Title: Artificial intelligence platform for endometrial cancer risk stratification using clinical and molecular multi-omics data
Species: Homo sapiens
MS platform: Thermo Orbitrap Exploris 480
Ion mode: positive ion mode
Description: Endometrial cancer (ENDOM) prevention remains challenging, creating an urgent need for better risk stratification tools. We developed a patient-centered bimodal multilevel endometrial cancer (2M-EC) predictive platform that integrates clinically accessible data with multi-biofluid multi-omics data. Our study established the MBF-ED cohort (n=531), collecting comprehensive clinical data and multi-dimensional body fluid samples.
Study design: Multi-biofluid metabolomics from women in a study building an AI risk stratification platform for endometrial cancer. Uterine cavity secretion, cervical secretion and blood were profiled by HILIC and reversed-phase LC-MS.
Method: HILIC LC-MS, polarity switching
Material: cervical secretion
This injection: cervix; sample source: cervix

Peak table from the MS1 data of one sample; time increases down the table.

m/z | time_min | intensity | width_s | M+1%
110.071 | 2.42 | 2.5e5 | 17 | -
373.247 | 2.43 | 3.6e5 | 4 | -
126.055 | 2.43 | 3.5e5 | 18 | -
277.216 | 2.43 | 2.6e5 | 14 | -
248.237 | 2.44 | 1.1e6 | 9 | -
879.612 | 2.44 | 7.0e5 | 13 | 111
138.055 | 2.44 | 6.6e5 | 18 | -
633.237 | 2.44 | 5.3e5 | 7 | -
398.152 | 2.44 | 3.1e5 | 8 | -
348.290 | 2.44 | 2.5e5 | 8 | -
202.217 | 2.45 | 6.4e5 | 15 | -
698.444 | 2.45 | 2.5e5 | 11 | -
607.095 | 2.46 | 5.7e5 | 11 | -
866.098 | 2.46 | 4.0e5 | 8 | -
212.118 | 2.46 | 2.7e5 | 11 | -
443.673 | 2.47 | 5.5e5 | 9 | -
82.945 | 2.47 | 5.0e5 | 23 | -
154.097 | 2.47 | 4.4e5 | 14 | -
879.701 | 2.47 | 2.7e5 | 12 | -
711.070 | 2.48 | 9.2e5 | 25 | -
583.410 | 2.48 | 3.0e5 | 11 | -
241.155 | 2.48 | 2.7e5 | 20 | -
292.181 | 2.50 | 1.3e6 | 8 | 21
607.429 | 2.50 | 6.1e5 | 8 | -
151.061 | 2.51 | 5.8e5 | 9 | -
696.437 | 2.52 | 2.3e6 | 16 | 38
632.256 | 2.52 | 1.4e6 | 8 | 53
214.253 | 2.52 | 1.2e6 | 10 | 19
796.281 | 2.52 | 1.2e6 | 8 | 64
901.626 | 2.52 | 6.3e5 | 9 | 95
865.596 | 2.52 | 3.1e5 | 9 | -
785.493 | 2.52 | 2.8e5 | 19 | -
872.652 | 2.52 | 2.7e5 | 11 | -
790.574 | 2.53 | 2.2e6 | 11 | -
358.227 | 2.53 | 1.1e6 | 6 | 28
850.667 | 2.53 | 8.9e5 | 12 | -
876.683 | 2.53 | 7.0e5 | 15 | 62
576.377 | 2.53 | 6.5e5 | 13 | 25
332.258 | 2.53 | 5.9e5 | 7 | -
212.165 | 2.53 | 5.9e5 | 25 | -
